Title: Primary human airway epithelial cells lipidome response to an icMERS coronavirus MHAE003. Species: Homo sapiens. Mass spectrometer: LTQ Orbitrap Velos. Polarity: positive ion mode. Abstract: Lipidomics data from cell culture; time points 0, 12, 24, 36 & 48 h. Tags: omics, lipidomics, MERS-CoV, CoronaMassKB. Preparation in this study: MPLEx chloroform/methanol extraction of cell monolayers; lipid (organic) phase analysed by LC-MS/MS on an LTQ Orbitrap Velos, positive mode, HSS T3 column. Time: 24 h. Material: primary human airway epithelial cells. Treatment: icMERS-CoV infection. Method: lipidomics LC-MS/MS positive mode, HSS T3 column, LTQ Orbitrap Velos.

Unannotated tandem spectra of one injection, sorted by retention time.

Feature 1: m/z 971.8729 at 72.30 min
646.8982 = 5; 670.8138 = 7; 674.8592 = 4; 816.9617 = 4; 911.3154 = 5; 912.1591 = 11; 913.2017 = 10; 914.2219 = 9; 915.0997 = 9; 916.1332 = 16; 924.2212 = 6; 935.3202 = 7; 936.2615 = 15; 937.3257 = 6; 940.2411 = 6; 953.2728 = 80; 954.2466 = 100; 955.2015 = 28

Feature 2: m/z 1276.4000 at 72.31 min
636.7000 = 16; 637.7045 = 68; 638.7076 = 100; 639.7107 = 69; 640.7141 = 16

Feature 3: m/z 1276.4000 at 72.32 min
636.9658 = 17; 637.9927 = 66; 638.9635 = 100; 639.9435 = 64; 640.9395 = 15

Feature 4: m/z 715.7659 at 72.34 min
193.2315 = 5; 463.7448 = 7; 475.7441 = 5; 477.7086 = 9; 519.8065 = 7; 533.7607 = 5; 547.7886 = 6; 561.8719 = 10; 575.8419 = 5; 589.7657 = 11; 603.8175 = 8; 617.9399 = 7; 631.9148 = 8; 645.8817 = 8; 659.8688 = 5; 697.0199 = 12; 697.9547 = 100; 698.8849 = 9

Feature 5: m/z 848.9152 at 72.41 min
217.2609 = 8; 520.8082 = 6; 549.7576 = 55; 551.8629 = 16; 552.8065 = 6; 575.7945 = 29; 576.7629 = 6; 577.8367 = 37; 603.8940 = 12; 774.1646 = 6; 786.1421 = 9; 790.9897 = 6; 792.9458 = 11; 793.9873 = 16; 813.1216 = 10; 814.1761 = 58; 831.1129 = 100; 832.1124 = 87

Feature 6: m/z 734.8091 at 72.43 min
716.3583 = 6; 717.8733 = 100

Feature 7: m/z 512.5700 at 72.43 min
356.3886 = 22; 357.3920 = 100; 358.3947 = 95

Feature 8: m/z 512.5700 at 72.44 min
353.6882 = 4; 359.2622 = 100; 494.6765 = 17; 495.6002 = 13

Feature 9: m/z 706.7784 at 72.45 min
184.0731 = 21; 338.3776 = 9; 352.3932 = 11; 356.3883 = 52; 688.7695 = 5; 706.7796 = 100

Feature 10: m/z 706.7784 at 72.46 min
184.1098 = 39; 636.0377 = 7; 648.8580 = 6; 663.9891 = 6; 687.9614 = 9; 689.0017 = 96; 689.9592 = 100

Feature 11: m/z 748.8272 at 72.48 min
97.1013 = 5; 111.1166 = 4; 184.0731 = 100; 272.2946 = 9; 300.3261 = 22; 328.3574 = 10; 342.3363 = 7; 356.3887 = 22; 748.8289 = 73

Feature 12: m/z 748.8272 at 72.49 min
184.0881 = 13; 607.7509 = 8; 650.9739 = 5; 714.0026 = 6; 730.2876 = 11; 731.1508 = 53; 732.0249 = 100

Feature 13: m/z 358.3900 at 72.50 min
97.1246 = 6; 284.7164 = 5; 299.2396 = 7; 301.3712 = 5; 302.7180 = 9; 316.3682 = 6; 338.7486 = 100

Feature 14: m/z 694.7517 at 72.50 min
184.0730 = 11; 300.3250 = 6; 327.2303 = 10; 338.3775 = 22; 339.3800 = 16; 345.8154 = 5; 352.3934 = 36; 353.3966 = 43; 356.3883 = 100; 357.3918 = 94; 358.3906 = 9; 380.4239 = 6; 381.4235 = 9; 396.4182 = 8; 596.6129 = 37; 597.6190 = 12; 638.6221 = 5; 675.7557 = 14

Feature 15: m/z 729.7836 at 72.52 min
390.4380 = 15; 391.4078 = 10; 435.6536 = 7; 491.7531 = 7; 505.6668 = 10; 519.7340 = 11; 533.7425 = 8; 547.8131 = 8; 561.7693 = 11; 575.7958 = 10; 589.7922 = 9; 603.8361 = 9; 631.8920 = 9; 645.7720 = 12; 660.0762 = 10; 673.9374 = 12; 711.0328 = 12; 711.9749 = 100

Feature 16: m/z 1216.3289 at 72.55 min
268.2986 = 6; 296.3308 = 23; 297.3346 = 7; 324.3625 = 19; 325.3658 = 7; 352.3933 = 27; 353.3976 = 13; 562.6287 = 5; 563.6319 = 5; 580.6388 = 99; 581.6419 = 83; 590.6605 = 8; 591.6642 = 7; 608.6694 = 95; 609.6730 = 100; 619.6994 = 7; 636.7009 = 82; 637.7048 = 100

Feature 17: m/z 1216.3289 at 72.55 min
580.8834 = 82; 581.8713 = 70; 608.9039 = 100; 609.8906 = 96; 610.5070 = 5; 636.9631 = 84; 637.9534 = 95; 638.7227 = 5

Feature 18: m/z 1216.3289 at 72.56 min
580.6393 = 80; 608.6700 = 100; 636.7016 = 87

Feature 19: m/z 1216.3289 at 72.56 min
580.8098 = 79; 608.8594 = 100; 636.9006 = 96

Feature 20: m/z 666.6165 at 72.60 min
184.0735 = 100; 300.3251 = 22; 352.3940 = 41; 353.3961 = 65; 356.3871 = 37; 357.3895 = 47; 408.3441 = 17; 428.5249 = 18; 556.5908 = 18; 584.6399 = 20; 590.6447 = 19; 596.8094 = 19; 647.7227 = 62; 648.7029 = 16

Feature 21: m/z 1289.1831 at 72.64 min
638.0364 = 16; 651.9183 = 18; 653.8507 = 23; 684.7886 = 13; 703.8202 = 23; 706.8225 = 21; 708.8892 = 13; 717.7745 = 13; 728.8755 = 17; 1023.5387 = 15; 1084.4645 = 13; 1160.4076 = 17; 1171.5641 = 16; 1206.0752 = 13; 1246.6744 = 15; 1254.3983 = 13; 1272.4586 = 100; 1273.4224 = 39

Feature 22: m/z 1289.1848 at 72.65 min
559.8345 = 12; 637.9949 = 16; 638.9691 = 32; 651.9882 = 18; 653.0051 = 31; 654.7635 = 12; 703.0020 = 32; 729.0192 = 26; 740.8348 = 21; 939.5458 = 12; 1023.2111 = 15; 1048.3064 = 12; 1148.5360 = 17; 1215.4917 = 12; 1229.6218 = 17; 1230.8848 = 19; 1253.4248 = 23; 1271.5789 = 100

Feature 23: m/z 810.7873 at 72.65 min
99.9806 = 8; 123.1173 = 9; 135.0800 = 26; 149.0963 = 25; 151.0761 = 9; 184.0728 = 100; 202.1317 = 15; 262.1828 = 9; 360.4114 = 10; 379.1247 = 9; 382.2139 = 9; 449.8961 = 10; 466.7436 = 10; 517.4459 = 33; 610.7275 = 9; 709.8527 = 10; 791.0526 = 9; 792.8323 = 42

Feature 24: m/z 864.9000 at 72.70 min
537.8308 = 17; 540.8552 = 15; 563.8239 = 18; 564.8586 = 20; 565.9124 = 35; 590.5778 = 18; 591.7887 = 24; 593.9618 = 11; 596.9971 = 11; 597.9447 = 20; 777.0885 = 17; 782.1929 = 15; 800.1869 = 28; 807.2830 = 14; 808.2106 = 13; 830.1725 = 51; 847.0234 = 100; 848.1410 = 49

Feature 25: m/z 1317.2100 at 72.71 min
324.2307 = 19; 586.6490 = 12; 637.9946 = 12; 679.1104 = 26; 681.0498 = 23; 682.1230 = 12; 704.7705 = 13; 712.9111 = 19; 731.0155 = 17; 734.8981 = 42; 757.0714 = 16; 765.9172 = 12; 949.1732 = 12; 979.2935 = 15; 1257.6115 = 25; 1298.6013 = 32; 1299.6294 = 100; 1300.9213 = 15

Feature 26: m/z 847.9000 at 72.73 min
106.9151 = 18; 109.1012 = 20; 135.0795 = 21; 166.0555 = 15; 184.0735 = 100; 207.2564 = 15; 217.1218 = 45; 245.7582 = 17; 259.2041 = 21; 301.8018 = 15; 321.9493 = 15; 471.5285 = 15; 488.7620 = 14; 489.4317 = 16; 519.5521 = 18; 548.5896 = 32; 590.2388 = 15; 829.8962 = 31

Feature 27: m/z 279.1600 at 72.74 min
149.0674 = 15; 205.1157 = 100; 205.8091 = 11

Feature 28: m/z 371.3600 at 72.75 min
136.1280 = 80; 149.1681 = 83; 150.1612 = 60; 161.1047 = 75; 165.1917 = 33; 191.2426 = 77; 215.2085 = 38; 329.1726 = 100; 352.7241 = 83

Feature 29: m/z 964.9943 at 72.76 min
625.7955 = 5; 653.7998 = 5; 681.8330 = 16; 682.8340 = 8; 853.0475 = 9; 908.1511 = 38; 909.1285 = 100; 947.3234 = 7; 948.2269 = 5

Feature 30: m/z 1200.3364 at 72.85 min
610.7712 = 10; 611.8142 = 8; 613.8095 = 17; 624.7800 = 11; 638.7893 = 51; 639.9010 = 48; 831.1411 = 8; 871.3445 = 7; 914.0735 = 8; 1006.5101 = 9; 1100.5922 = 7; 1112.4583 = 8; 1142.5328 = 16; 1156.3997 = 8; 1164.4706 = 12; 1168.4896 = 27; 1182.5520 = 100; 1183.5990 = 10

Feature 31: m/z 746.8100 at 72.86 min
184.0731 = 69; 340.3573 = 7; 564.6423 = 5; 605.5483 = 4; 729.7845 = 4; 746.8103 = 100

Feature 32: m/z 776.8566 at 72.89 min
184.0731 = 85; 300.3253 = 5; 356.3881 = 8; 776.8613 = 100

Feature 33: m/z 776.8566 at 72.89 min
757.9612 = 8; 759.1504 = 42; 760.0604 = 100

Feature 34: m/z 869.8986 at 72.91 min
323.3306 = 4; 744.0430 = 4; 786.1012 = 4; 795.9535 = 4; 810.0604 = 5; 812.0195 = 10; 814.0586 = 6; 834.2170 = 9; 851.1470 = 9; 852.1281 = 100; 853.0161 = 6

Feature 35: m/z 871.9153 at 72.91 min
812.2487 = 4; 814.2554 = 5; 816.0968 = 11; 830.2439 = 4; 836.2715 = 11; 853.2981 = 6; 854.2196 = 100; 855.2900 = 7

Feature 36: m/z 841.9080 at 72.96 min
184.2283 = 7; 561.8950 = 4; 758.0791 = 4; 782.0870 = 5; 784.0709 = 4; 786.1558 = 7; 806.1678 = 5; 823.5090 = 8; 824.1243 = 100; 825.0630 = 7

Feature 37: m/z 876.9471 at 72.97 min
551.7568 = 9; 575.6743 = 12; 576.7842 = 8; 577.6957 = 100; 578.8306 = 6; 579.7793 = 9; 603.7079 = 44; 605.7960 = 13; 818.9343 = 7; 821.1283 = 6; 824.1532 = 10; 831.2363 = 7; 841.2261 = 12; 842.1511 = 77; 845.1504 = 7; 858.1831 = 14; 859.2253 = 87; 860.1138 = 89

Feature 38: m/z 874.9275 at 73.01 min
550.7748 = 7; 575.7170 = 13; 577.7690 = 5; 603.7927 = 5; 637.9207 = 8; 638.9327 = 22; 689.7977 = 7; 801.0690 = 4; 822.1005 = 9; 839.1180 = 7; 840.1243 = 100; 841.1073 = 5; 856.2037 = 15; 857.1549 = 59; 858.0939 = 33

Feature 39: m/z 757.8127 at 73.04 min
281.1521 = 6; 407.6619 = 6; 491.6620 = 7; 505.6595 = 10; 519.7300 = 8; 533.7950 = 7; 561.7496 = 8; 575.7826 = 9; 589.8542 = 9; 603.8687 = 11; 617.8997 = 7; 631.9668 = 8; 645.8875 = 8; 674.0454 = 6; 687.9058 = 7; 701.9619 = 8; 739.9856 = 100; 740.9438 = 7

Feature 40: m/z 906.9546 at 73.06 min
521.6877 = 17; 549.6515 = 14; 605.8325 = 88; 607.8757 = 74; 633.8695 = 23; 635.8401 = 56; 661.8857 = 17; 663.8425 = 20; 819.1782 = 15; 824.1874 = 15; 842.2065 = 30; 844.3363 = 18; 854.1633 = 19; 858.1875 = 16; 872.2362 = 16; 888.3730 = 14; 889.1815 = 100; 890.1587 = 33

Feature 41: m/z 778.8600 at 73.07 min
95.0852 = 4; 171.1123 = 21; 184.0730 = 100; 185.0768 = 8; 203.1387 = 10; 282.3158 = 6; 300.3247 = 13; 301.3297 = 8; 338.3753 = 5; 354.3718 = 6; 356.3883 = 30; 357.3947 = 5; 370.3730 = 4; 371.3709 = 10; 372.3768 = 7; 411.9991 = 5

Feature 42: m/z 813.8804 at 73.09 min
184.0513 = 15; 519.6957 = 5; 561.8198 = 6; 603.8377 = 4; 645.8661 = 5; 687.7946 = 8; 730.0079 = 11; 754.0483 = 7; 756.0387 = 44; 757.9840 = 12; 772.0356 = 14; 796.0432 = 100; 797.0648 = 11

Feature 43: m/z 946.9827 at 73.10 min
550.6824 = 15; 577.7228 = 27; 578.7699 = 41; 604.7880 = 15; 646.8050 = 22; 647.7805 = 43; 648.7716 = 100; 662.8991 = 13; 673.8687 = 19; 674.8344 = 51; 676.8840 = 19; 690.9457 = 13; 885.2251 = 17; 892.1257 = 26; 913.1782 = 13; 929.2527 = 15; 930.2412 = 35; 931.1559 = 46

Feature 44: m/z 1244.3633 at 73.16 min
352.3929 = 4; 608.6689 = 94; 609.6728 = 92; 636.7003 = 91; 637.7045 = 100

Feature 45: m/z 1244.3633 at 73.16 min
608.8895 = 87; 609.8666 = 80; 636.9414 = 95; 637.9070 = 100; 665.8988 = 4

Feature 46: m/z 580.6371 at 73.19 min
562.8392 = 100; 563.8538 = 85

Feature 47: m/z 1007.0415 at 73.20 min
131.0701 = 5; 629.5219 = 11; 637.7037 = 6; 838.7318 = 11; 893.7841 = 14; 894.7885 = 100; 950.8491 = 38; 1007.0406 = 51

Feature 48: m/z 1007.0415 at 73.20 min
637.9584 = 4; 895.0537 = 10; 950.1584 = 9; 951.1384 = 100; 951.9855 = 4; 989.4016 = 8

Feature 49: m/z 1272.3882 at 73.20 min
608.6686 = 30; 609.6725 = 26; 636.7003 = 97; 637.7044 = 100; 664.7315 = 27; 665.7358 = 30

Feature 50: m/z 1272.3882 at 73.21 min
608.8860 = 28; 609.8736 = 26; 636.9152 = 100; 637.9022 = 96; 664.9532 = 31; 665.9506 = 34

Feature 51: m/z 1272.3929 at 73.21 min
296.3310 = 5; 324.3621 = 9; 352.3933 = 18; 608.6693 = 34; 618.6907 = 8; 636.7006 = 100; 664.7314 = 36

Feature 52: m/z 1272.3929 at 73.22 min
608.8671 = 33; 636.9083 = 100; 637.6813 = 4; 664.9047 = 43

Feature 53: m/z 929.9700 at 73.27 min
870.2686 = 6; 872.2047 = 5; 873.1245 = 22; 874.1635 = 27; 894.2025 = 14; 895.3047 = 6; 896.2421 = 4; 902.2722 = 4; 911.2809 = 27; 912.2511 = 100; 913.2278 = 37

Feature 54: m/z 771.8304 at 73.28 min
477.6814 = 10; 505.7491 = 10; 519.8438 = 10; 533.8607 = 9; 547.8110 = 10; 561.8740 = 10; 575.9163 = 8; 589.9321 = 8; 617.9255 = 8; 631.9576 = 11; 646.0040 = 11; 660.0189 = 9; 674.0435 = 11; 687.9905 = 12; 702.0677 = 8; 714.0479 = 9; 716.0947 = 11; 754.0521 = 100

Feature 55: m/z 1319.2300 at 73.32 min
448.5219 = 28; 559.6619 = 22; 639.8926 = 38; 680.9375 = 34; 690.2166 = 34; 707.1914 = 37; 708.7360 = 38; 709.9611 = 25; 735.0067 = 24; 760.2586 = 23; 798.1490 = 25; 966.1908 = 25; 1022.3774 = 25; 1136.5228 = 22; 1214.2428 = 25; 1260.7169 = 32; 1301.8796 = 27; 1302.6544 = 100

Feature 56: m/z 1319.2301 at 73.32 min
512.7243 = 18; 653.0060 = 17; 667.0437 = 17; 708.8710 = 99; 709.8757 = 16; 734.8250 = 19; 736.9375 = 18; 758.9733 = 25; 769.0695 = 18; 981.3690 = 24; 1259.6534 = 44; 1261.7430 = 21; 1283.8403 = 29; 1287.4720 = 16; 1289.6899 = 19; 1296.5089 = 25; 1300.6337 = 28; 1301.6716 = 100

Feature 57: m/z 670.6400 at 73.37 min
482.6968 = 5; 530.6594 = 6; 539.9415 = 10; 552.1793 = 8; 552.9144 = 13; 553.8952 = 100; 581.9923 = 5; 583.2279 = 6; 607.9494 = 5; 610.3174 = 14; 614.8785 = 5; 626.6616 = 7; 634.8254 = 12; 636.1639 = 5; 643.1790 = 9; 652.0941 = 22; 652.9789 = 48; 653.8654 = 18

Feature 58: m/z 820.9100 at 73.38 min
296.3313 = 5; 297.3346 = 4; 506.5657 = 6; 507.5691 = 13; 508.5721 = 4; 534.5974 = 7; 535.6005 = 14; 536.6044 = 5; 562.6288 = 14; 563.6317 = 41; 564.6356 = 14; 567.6270 = 4; 590.6600 = 4; 591.6633 = 13; 592.6667 = 6; 801.8986 = 24; 802.9013 = 14; 820.9122 = 100

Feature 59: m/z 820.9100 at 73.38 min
506.8907 = 5; 507.8999 = 7; 534.9323 = 5; 535.9297 = 9; 562.9652 = 12; 563.9592 = 29; 591.9763 = 10; 802.3284 = 100; 803.3455 = 6

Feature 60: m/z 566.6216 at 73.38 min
184.0729 = 21; 254.2834 = 25; 267.2677 = 38; 282.3153 = 42; 283.3167 = 14; 296.3310 = 38; 310.3116 = 14; 310.3456 = 22; 328.3539 = 18; 329.3614 = 25; 338.3778 = 90; 339.3814 = 100; 352.3950 = 14; 356.3899 = 25; 357.3922 = 21; 395.4410 = 19; 548.6170 = 63; 549.6215 = 30

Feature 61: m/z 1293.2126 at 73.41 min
638.8527 = 6; 652.7126 = 7; 661.7057 = 7; 680.9033 = 56; 681.7944 = 12; 692.8896 = 6; 706.8948 = 5; 708.8936 = 100; 710.1283 = 10; 736.7133 = 6; 1013.2267 = 8; 1042.1565 = 7; 1065.3624 = 7; 1233.7432 = 7; 1234.5557 = 8; 1257.8363 = 6; 1274.7395 = 6; 1275.6709 = 32

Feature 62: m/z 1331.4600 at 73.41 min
353.3965 = 4; 664.7311 = 34; 665.7355 = 99; 666.7390 = 100; 667.7422 = 33

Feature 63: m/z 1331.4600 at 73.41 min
664.9840 = 35; 665.9808 = 100; 666.9409 = 81; 667.9386 = 26

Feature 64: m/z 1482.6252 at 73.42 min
664.7319 = 13; 665.7361 = 9; 818.9044 = 87; 819.9074 = 100

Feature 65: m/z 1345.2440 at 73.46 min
666.0441 = 69; 666.8438 = 26; 679.0619 = 29; 680.1771 = 78; 681.0629 = 54; 681.9621 = 21; 736.8838 = 19; 739.7980 = 41; 740.7557 = 30; 742.8425 = 19; 785.1219 = 20; 820.2761 = 18; 1007.2742 = 36; 1035.1810 = 27; 1243.2028 = 28; 1326.8149 = 28; 1327.7620 = 100; 1328.7242 = 19

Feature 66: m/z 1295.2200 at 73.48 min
536.7184 = 6; 637.3500 = 6; 654.6832 = 9; 667.9867 = 11; 680.9009 = 10; 692.8054 = 13; 694.9774 = 15; 708.8032 = 66; 709.9281 = 40; 710.9301 = 17; 734.9489 = 100; 736.7882 = 32; 1111.1652 = 10; 1155.4045 = 7; 1177.6897 = 6; 1266.8036 = 9; 1276.7710 = 19; 1277.6371 = 27

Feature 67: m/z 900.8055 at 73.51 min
664.9294 = 100; 882.1748 = 4; 883.1761 = 9

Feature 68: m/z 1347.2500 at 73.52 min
665.9773 = 7; 667.1030 = 13; 680.9465 = 8; 694.9225 = 9; 734.9484 = 27; 736.9690 = 100; 744.9865 = 10; 762.9160 = 13; 787.1105 = 12; 1034.1761 = 10; 1076.2872 = 7; 1202.4459 = 8; 1234.6417 = 7; 1235.5448 = 8; 1240.6389 = 7; 1270.7968 = 17; 1328.9368 = 10; 1329.7904 = 63

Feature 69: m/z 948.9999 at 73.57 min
552.7839 = 5; 580.8028 = 4; 650.8966 = 8; 675.9457 = 7; 676.8572 = 15; 819.1428 = 100; 885.3380 = 6; 894.0642 = 20; 915.2838 = 4; 931.2870 = 7; 932.2325 = 29; 933.1265 = 9

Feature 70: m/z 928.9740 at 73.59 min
871.3093 = 4; 872.2183 = 10; 873.2239 = 18; 893.3811 = 8; 894.2787 = 15; 897.3344 = 4; 910.4722 = 11; 911.2799 = 54; 912.3282 = 100

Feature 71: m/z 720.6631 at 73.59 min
95.0853 = 5; 97.1007 = 6; 184.0730 = 100; 296.3309 = 15; 300.3280 = 5; 338.3789 = 7; 352.3929 = 9; 356.3891 = 20; 366.4079 = 5; 380.4234 = 5; 384.4193 = 16; 408.4504 = 4; 464.5172 = 13; 701.7707 = 5; 702.7825 = 26

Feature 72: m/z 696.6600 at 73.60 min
91.0714 = 79; 95.0854 = 69; 186.9190 = 64; 239.0368 = 78; 405.7971 = 82; 440.4426 = 91; 444.1922 = 70; 449.8430 = 78; 542.6722 = 76; 569.5359 = 64; 606.6744 = 100; 629.8255 = 79

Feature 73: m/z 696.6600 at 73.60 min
440.7659 = 12; 468.6860 = 10; 550.0780 = 14; 577.8584 = 15; 578.9357 = 16; 579.8954 = 16; 592.0827 = 11; 595.9902 = 13; 606.0078 = 27; 607.0101 = 22; 620.8253 = 13; 636.0345 = 16; 636.9178 = 20; 638.8618 = 19; 678.2639 = 41; 678.8965 = 100; 679.9056 = 30; 687.6102 = 12

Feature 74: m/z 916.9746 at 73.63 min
592.8319 = 6; 843.3115 = 4; 864.1790 = 13; 881.3972 = 11; 882.2234 = 100; 898.2734 = 19; 899.2411 = 56; 900.2711 = 40
